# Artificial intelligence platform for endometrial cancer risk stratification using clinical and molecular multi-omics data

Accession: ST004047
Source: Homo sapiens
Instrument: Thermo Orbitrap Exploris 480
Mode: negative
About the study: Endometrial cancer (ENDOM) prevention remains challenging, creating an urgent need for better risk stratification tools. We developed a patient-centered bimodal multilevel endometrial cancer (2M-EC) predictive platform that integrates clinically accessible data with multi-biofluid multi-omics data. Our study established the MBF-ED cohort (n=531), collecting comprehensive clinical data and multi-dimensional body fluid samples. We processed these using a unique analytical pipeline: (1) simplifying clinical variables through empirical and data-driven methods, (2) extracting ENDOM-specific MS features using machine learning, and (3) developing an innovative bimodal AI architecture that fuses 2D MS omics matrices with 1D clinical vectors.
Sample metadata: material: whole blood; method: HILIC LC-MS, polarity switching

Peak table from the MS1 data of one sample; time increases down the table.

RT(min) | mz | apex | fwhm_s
6.68 | 889.957 | 1.1e6 | 3
6.68 | 964.477 | 1.1e6 | 4
6.68 | 747.488 | 8.3e5 | 3
6.68 | 155.032 | 6.3e5 | 5
6.69 | 910.992 | 2.4e6 | 9
6.69 | 487.003 | 1.9e6 | 17
6.69 | 411.991 | 1.6e6 | 17
6.69 | 710.479 | 1.4e6 | 8
6.69 | 911.494 | 1.2e6 | 5
6.69 | 495.056 | 1.1e6 | 5
6.69 | 116.972 | 9.8e5 | 11
6.69 | 801.086 | 8.4e5 | 4
6.69 | 319.002 | 7.5e5 | 3
6.70 | 146.046 | 6.8e6 | 5
6.70 | 766.009 | 2.8e6 | 5
6.70 | 930.017 | 2.7e6 | 5
6.70 | 828.989 | 2.3e6 | 14
6.70 | 661.049 | 2.0e6 | 6
6.70 | 743.052 | 1.9e6 | 4
6.70 | 673.974 | 1.9e6 | 9
6.70 | 1106.947 | 1.7e6 | 7
6.70 | 684.007 | 1.6e6 | 4
6.70 | 1094.021 | 1.4e6 | 3
6.70 | 978.024 | 1.2e6 | 12
6.70 | 719.083 | 1.2e6 | 10
6.70 | 993.497 | 1.2e6 | 3
6.70 | 952.495 | 9.7e5 | 5
6.71 | 918.979 | 7.0e6 | 16
6.71 | 1000.981 | 5.8e6 | 15
6.71 | 127.001 | 4.8e6 | 36
6.71 | 1164.987 | 2.2e6 | 15
6.71 | 1012.020 | 2.0e6 | 4
6.71 | 885.964 | 1.8e6 | 6
6.71 | 1074.997 | 1.6e6 | 13
6.71 | 1009.973 | 1.4e6 | 10
6.71 | 1045.978 | 1.3e6 | 5
6.71 | 1098.961 | 1.1e6 | 6
6.71 | 389.117 | 1.0e6 | 3
6.71 | 430.011 | 7.8e5 | 3
6.72 | 824.052 | 4.0e6 | 5
